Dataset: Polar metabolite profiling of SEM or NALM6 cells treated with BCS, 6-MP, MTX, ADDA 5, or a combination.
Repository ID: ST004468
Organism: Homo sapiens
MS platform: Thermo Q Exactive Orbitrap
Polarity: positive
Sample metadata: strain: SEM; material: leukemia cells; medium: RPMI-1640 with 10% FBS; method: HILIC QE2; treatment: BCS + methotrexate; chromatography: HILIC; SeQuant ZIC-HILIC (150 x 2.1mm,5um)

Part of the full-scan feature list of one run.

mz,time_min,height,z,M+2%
413.140,7.08,2.3e5,-,-
334.113,7.08,1.8e5,-,-
224.039,7.08,1.6e5,-,-
505.384,7.08,1.3e5,-,-
72.081,7.11,6.6e5,-,-
119.090,7.11,3.0e5,-,-
132.095,7.11,2.6e5,-,-
196.027,7.11,2.1e5,-,-
206.077,7.11,1.9e5,-,-
444.379,7.11,1.7e5,-,-
183.062,7.11,1.6e5,-,-
85.028,7.13,5.0e5,-,-
393.150,7.13,3.9e5,-,-
146.165,7.13,2.1e5,-,-
408.971,7.13,1.9e5,-,-
181.028,7.15,3.4e5,-,-
309.069,7.15,2.7e5,-,-
124.024,7.15,2.7e5,-,-
224.103,7.15,2.5e5,-,-
392.166,7.15,1.8e5,-,-
230.186,7.18,1.2e6,-,-
295.053,7.18,8.7e5,-,-
205.191,7.18,2.3e5,-,-
383.101,7.18,2.3e5,-,-
167.048,7.18,2.1e5,-,-
721.505,7.18,1.1e5,-,-
205.118,7.20,7.1e5,-,-
241.154,7.20,6.0e5,-,-
160.133,7.20,5.6e5,-,-
275.123,7.20,3.9e5,-,-
267.097,7.20,2.8e5,-,-
121.063,7.20,2.2e5,-,-
140.002,7.20,1.9e5,-,-
180.113,7.20,1.9e5,-,-
165.087,7.23,7.9e5,-,-
242.113,7.23,7.7e5,-,-
350.059,7.23,3.9e5,-,-
304.150,7.23,2.8e5,-,-
192.106,7.23,2.7e5,-,-
158.093,7.23,2.7e5,-,-
157.097,7.23,2.4e5,-,-
339.129,7.23,1.7e5,-,-
288.119,7.23,1.6e5,-,-
363.139,7.23,1.4e5,-,-
116.067,7.25,1.1e6,-,-
297.069,7.25,8.7e5,-,-
286.103,7.25,6.6e5,-,-
409.085,7.25,4.8e5,-,-
272.087,7.25,4.1e5,-,-
340.113,7.25,4.0e5,-,-
521.097,7.25,3.9e5,-,-
296.087,7.25,3.1e5,-,-
504.070,7.25,2.9e5,-,-
424.080,7.25,2.8e5,-,-
447.135,7.25,2.7e5,-,-
468.070,7.25,2.5e5,-,-
116.078,7.25,2.5e5,-,-
441.161,7.25,2.5e5,-,-
432.149,7.25,2.3e5,-,-
370.123,7.25,2.2e5,-,-
95.060,7.25,2.0e5,-,-
253.118,7.25,1.9e5,-,-
322.103,7.25,1.8e5,-,-
121.087,7.25,1.5e5,-,-
139.087,7.25,1.4e5,-,-
300.118,7.25,1.4e5,-,-
259.092,7.28,1.1e6,-,-
195.076,7.28,1.0e6,-,-
525.146,7.28,9.9e5,1,-
361.123,7.28,9.4e5,1,-
121.081,7.28,8.6e5,-,-
310.066,7.28,5.8e5,-,-
325.064,7.28,5.8e5,-,-
261.144,7.28,5.7e5,-,-
329.097,7.28,5.4e5,-,-
201.051,7.28,4.5e5,-,-
417.113,7.28,4.3e5,-,-
256.080,7.28,4.1e5,-,-
297.108,7.28,3.5e5,-,-
315.118,7.28,3.1e5,-,-
328.113,7.28,3.0e5,-,-
476.036,7.28,3.0e5,-,-
317.086,7.28,2.9e5,-,-
325.102,7.28,2.9e5,-,-
227.102,7.28,2.8e5,-,-
255.061,7.28,2.8e5,-,-
228.098,7.28,2.8e5,-,-
389.119,7.28,2.6e5,-,-
214.032,7.28,2.5e5,-,-
277.055,7.28,2.5e5,-,-
401.082,7.28,2.4e5,-,-
311.108,7.28,2.4e5,-,-
559.997,7.28,2.4e5,-,-
388.134,7.28,2.3e5,-,-
258.108,7.28,2.3e5,-,-
238.082,7.28,2.3e5,-,-
535.113,7.28,2.2e5,-,-
285.119,7.28,1.9e5,-,-
380.108,7.28,1.5e5,-,-
270.059,7.28,1.2e5,-,-
149.071,7.30,1.2e6,-,-
415.097,7.30,1.1e6,-,-
277.102,7.30,1.1e6,-,-
227.066,7.30,9.6e5,-,-
415.080,7.30,8.8e5,1,-
328.077,7.30,6.8e5,-,-
391.134,7.30,6.2e5,-,-
313.066,7.30,5.9e5,-,-
343.113,7.30,5.3e5,-,-
341.097,7.30,5.0e5,-,-
772.066,7.30,4.6e5,1,-
357.092,7.30,4.5e5,-,-
298.053,7.30,4.2e5,-,-
111.055,7.30,4.0e5,-,-
154.050,7.30,3.9e5,-,-
187.108,7.30,3.8e5,-,-
373.123,7.30,3.7e5,-,-
177.066,7.30,3.7e5,-,-
438.059,7.30,3.6e5,-,-
468.124,7.30,3.4e5,-,-
143.045,7.30,3.3e5,-,-
258.072,7.30,3.2e5,-,-
327.082,7.30,3.1e5,-,-
241.045,7.30,3.0e5,-,-
590.100,7.30,3.0e5,-,-
356.108,7.30,2.9e5,-,-
329.061,7.30,2.9e5,-,-
413.082,7.30,2.7e5,-,-
373.087,7.30,2.7e5,-,-
209.092,7.30,2.7e5,-,-
369.092,7.30,2.7e5,-,-
540.091,7.30,2.6e5,-,-
398.118,7.30,2.5e5,-,-
416.129,7.30,2.5e5,-,-
171.040,7.30,2.4e5,-,-
457.064,7.30,2.3e5,-,-
455.090,7.30,2.3e5,-,-
179.081,7.30,2.2e5,-,-
368.108,7.30,2.1e5,-,-
269.113,7.30,2.1e5,-,-
223.071,7.30,2.1e5,-,-
400.080,7.30,2.0e5,-,-
441.059,7.30,1.9e5,-,-
231.061,7.30,1.8e5,-,-
133.079,7.30,1.8e5,-,-
346.124,7.30,1.4e5,-,-
542.107,7.30,1.3e5,-,-
258.060,7.32,1.1e6,-,-
199.071,7.32,1.1e6,-,-
272.076,7.32,1.0e6,-,-
371.053,7.32,1.0e6,-,-
155.045,7.32,9.7e5,-,-
243.097,7.32,8.7e5,-,-
121.040,7.32,8.4e5,-,-
399.103,7.32,8.3e5,-,-
194.048,7.32,6.6e5,-,-
186.040,7.32,6.3e5,-,-
385.087,7.32,6.1e5,-,-
308.097,7.32,6.0e5,-,-
386.118,7.32,5.4e5,-,-
274.080,7.32,5.2e5,-,-
241.082,7.32,4.9e5,-,-
403.079,7.32,4.8e5,-,-
176.092,7.32,4.7e5,-,-
137.034,7.32,4.7e5,-,-
431.092,7.32,4.5e5,-,-
423.049,7.32,4.1e5,-,-
125.035,7.32,3.9e5,-,-
181.061,7.32,3.8e5,-,-
190.107,7.32,3.8e5,-,-
482.086,7.32,3.7e5,-,-
299.085,7.32,3.7e5,-,-
301.102,7.32,3.7e5,-,-
217.118,7.32,3.7e5,-,-
375.102,7.32,3.6e5,-,-
512.097,7.32,3.4e5,-,-
151.050,7.32,3.2e5,-,-
233.065,7.32,3.2e5,-,-
176.038,7.32,2.8e5,-,-
367.005,7.32,2.7e5,-,-
515.060,7.32,2.7e5,-,-
268.092,7.32,2.6e5,-,-
121.076,7.32,2.6e5,-,-
367.059,7.32,2.5e5,-,-
371.108,7.32,2.5e5,-,-
640.034,7.32,2.5e5,-,-
434.128,7.32,2.4e5,-,-
316.113,7.32,2.4e5,-,-
345.092,7.32,2.4e5,-,-
345.129,7.32,2.4e5,-,-
366.075,7.32,2.3e5,-,-
334.076,7.32,2.2e5,-,-
527.096,7.32,2.0e5,-,-
353.118,7.32,2.0e5,-,-
314.097,7.32,1.9e5,-,-
128.071,7.32,1.9e5,-,-
511.130,7.32,1.9e5,-,-
388.086,7.32,1.8e5,-,-
524.097,7.32,1.6e5,-,-
310.176,7.32,1.6e5,-,-
135.055,7.32,1.5e5,-,-
140.071,7.32,1.4e5,-,-
319.065,7.35,9.5e5,-,-
165.066,7.35,5.9e5,-,-
425.140,7.35,5.3e5,-,-
155.010,7.35,4.2e5,-,-
328.063,7.35,3.9e5,-,-
391.097,7.35,3.7e5,-,-
372.139,7.35,3.6e5,-,-
427.097,7.35,3.5e5,-,-
210.039,7.35,2.5e5,-,-
395.129,7.35,2.3e5,-,-
193.061,7.35,2.1e5,-,-
354.102,7.35,2.0e5,-,-
347.096,7.35,1.8e5,-,-
209.056,7.35,1.6e5,-,-
393.037,7.35,1.6e5,-,-
444.124,7.35,1.3e5,-,-
211.071,7.37,1.0e6,-,-
175.071,7.37,9.3e5,-,-
116.065,7.37,4.7e5,-,-
302.097,7.37,4.1e5,-,-
291.082,7.37,4.0e5,-,-
383.054,7.37,4.0e5,-,-
438.123,7.37,4.0e5,-,-
275.075,7.37,2.9e5,-,-
778.514,7.37,1.9e5,-,-
384.152,7.40,9.3e5,-,-
83.060,7.40,8.8e5,-,-
246.061,7.40,8.7e5,-,-
279.058,7.40,3.9e5,-,-
554.107,7.40,2.7e5,-,-
320.077,7.40,2.5e5,-,-
228.050,7.42,6.0e5,-,-
311.087,7.42,2.6e5,-,-
341.047,7.42,2.1e5,-,-
189.123,7.42,1.8e5,-,-
421.334,7.42,1.7e5,-,-
127.039,7.42,1.6e5,-,-
365.118,7.42,1.4e5,-,-
122.096,7.45,1.2e6,-,-
228.062,7.45,8.5e5,-,-
113.035,7.45,6.1e5,-,-
786.162,7.45,3.9e5,-,-
321.128,7.45,3.4e5,-,-
143.034,7.45,3.4e5,-,-
301.066,7.45,2.2e5,-,-
289.114,7.45,1.5e5,-,-
125.023,7.45,1.4e5,-,-
178.159,7.45,1.4e5,-,-
379.106,7.47,7.0e5,-,-
141.018,7.47,4.0e5,-,-
136.062,7.47,3.6e5,-,-
289.072,7.47,3.5e5,-,-
333.128,7.47,3.4e5,-,-
318.118,7.47,3.0e5,-,-
95.024,7.47,2.3e5,-,-
170.081,7.47,2.2e5,-,-
188.092,7.47,2.2e5,-,-
148.087,7.47,1.9e5,-,-
160.097,7.47,1.9e5,-,-
256.104,7.47,1.9e5,-,-
199.060,7.47,1.9e5,-,-
310.112,7.47,1.9e5,-,-
71.013,7.47,1.5e5,-,-
301.053,7.47,1.5e5,-,-
421.037,7.47,1.4e5,-,-
147.044,7.49,9.9e5,-,-
169.061,7.49,8.5e5,-,-
209.044,7.49,7.0e5,-,-
142.096,7.49,5.9e5,-,-
155.034,7.49,5.4e5,-,-
113.023,7.49,5.2e5,-,-
173.081,7.49,4.2e5,-,-
185.044,7.49,2.9e5,-,-
203.055,7.49,1.5e5,-,-
431.075,7.49,1.3e5,-,-
191.034,7.49,1.3e5,-,-
183.029,7.52,6.3e5,-,-
123.079,7.52,5.3e5,-,-
118.065,7.52,5.3e5,-,-
129.064,7.52,5.2e5,-,-
257.090,7.52,5.1e5,-,-
144.096,7.52,4.8e5,-,-
381.044,7.52,4.1e5,-,-
173.044,7.52,4.0e5,-,-
149.044,7.52,3.6e5,-,-
279.071,7.52,2.9e5,-,-
87.044,7.52,2.9e5,-,-
129.092,7.52,2.9e5,-,-
450.169,7.52,2.6e5,-,-
229.154,7.52,2.0e5,-,-
453.173,7.52,2.0e5,-,-
555.111,7.52,1.9e5,-,-
181.049,7.52,1.9e5,-,-
179.034,7.52,1.9e5,-,-
139.039,7.52,1.8e5,-,-
97.028,7.52,1.6e5,-,-
348.103,7.52,1.6e5,-,-
176.055,7.52,1.4e5,-,-
163.039,7.52,1.4e5,-,-
320.108,7.52,1.3e5,-,-
124.085,7.54,3.6e5,-,-
150.128,7.54,2.2e5,-,-
260.087,7.54,1.8e5,-,-
183.040,7.54,1.7e5,-,-
366.139,7.54,1.6e5,-,-
263.057,7.54,1.5e5,-,-
213.123,7.54,1.4e5,-,-
428.093,7.57,4.8e5,-,-
308.133,7.57,2.2e5,-,-
301.031,7.57,2.1e5,-,-
182.092,7.57,1.2e5,-,-
390.119,7.59,4.0e5,-,-
240.050,7.59,2.9e5,-,-
136.112,7.59,2.5e5,-,-
317.047,7.59,2.2e5,-,-
200.184,7.59,1.3e5,-,-
150.076,7.62,6.9e5,-,-
225.072,7.62,6.7e5,-,-
167.034,7.62,3.0e5,-,-
232.129,7.62,2.3e5,-,-
270.102,7.62,1.8e5,-,-
399.250,7.62,1.7e5,-,-
130.159,7.62,1.6e5,-,-
172.141,7.62,1.4e5,-,-
296.085,7.62,1.2e5,-,-
233.065,7.62,1.1e5,-,-
304.102,7.64,2.7e5,-,-
319.020,7.64,1.5e5,-,-
223.032,7.64,1.3e5,-,-
294.117,7.64,1.1e5,-,-
132.065,7.67,5.9e5,-,-
302.086,7.67,4.7e5,-,-
390.102,7.67,3.8e5,-,-
198.076,7.67,2.1e5,-,-
194.092,7.67,2.1e5,-,-
308.087,7.67,1.7e5,-,-
200.103,7.67,1.3e5,-,-
338.044,7.67,1.3e5,-,-
95.060,7.67,1.2e5,-,-
274.092,7.69,2.7e5,-,-
234.077,7.69,2.3e5,-,-
147.092,7.69,1.8e5,-,-
332.097,7.69,1.6e5,-,-
419.128,7.69,1.3e5,-,-
184.006,7.69,1.2e5,-,-
164.143,7.69,1.2e5,-,-
161.096,7.69,1.1e5,-,-
148.097,7.71,3.3e5,-,-
580.068,7.71,2.6e5,-,-
191.038,7.71,2.0e5,-,-
130.086,7.71,1.3e5,-,-
270.059,7.71,1.2e5,-,-
286.054,7.74,5.0e5,-,-
551.108,7.74,2.4e5,-,-
160.133,7.74,2.1e5,-,-
208.103,7.74,1.3e5,-,-
126.055,7.76,4.9e5,-,-
365.090,7.76,2.0e5,-,-
367.134,7.76,1.6e5,-,-
327.081,7.76,1.3e5,-,-
259.064,7.76,1.2e5,-,-
289.055,7.79,1.1e6,1,-
327.103,7.79,9.4e5,-,-
251.095,7.79,8.0e5,1,-
242.066,7.79,7.4e5,-,-
171.040,7.79,5.3e5,-,-
261.060,7.79,4.1e5,-,-
415.155,7.79,3.6e5,-,-
329.047,7.79,3.6e5,-,-
426.124,7.79,3.3e5,-,-
194.066,7.79,2.5e5,-,-
231.061,7.79,2.4e5,-,-
334.053,7.79,1.8e5,-,-
257.026,7.79,1.7e5,-,-
207.061,7.79,1.5e5,-,-
553.124,7.79,1.5e5,-,-
118.050,7.79,1.2e5,-,-
352.123,7.79,1.2e5,-,-
135.076,7.81,1.6e5,-,-
160.024,7.81,1.1e5,-,-
400.097,7.84,4.8e5,-,-
313.102,7.84,3.4e5,-,-
243.050,7.84,2.7e5,-,-
172.024,7.84,1.3e5,-,-
144.066,7.86,1.1e6,-,-
89.035,7.86,7.8e5,-,-
162.040,7.86,7.0e5,-,-
409.117,7.86,3.5e5,-,-
277.089,7.86,3.2e5,-,-
236.014,7.86,3.2e5,-,-
255.097,7.86,2.0e5,-,-
357.092,7.86,1.4e5,-,-
379.134,7.86,1.4e5,-,-
174.076,7.89,8.6e5,-,-
161.092,7.89,8.2e5,-,-
290.086,7.89,7.4e5,-,-
252.107,7.89,6.9e5,-,-
296.131,7.89,6.9e5,-,-
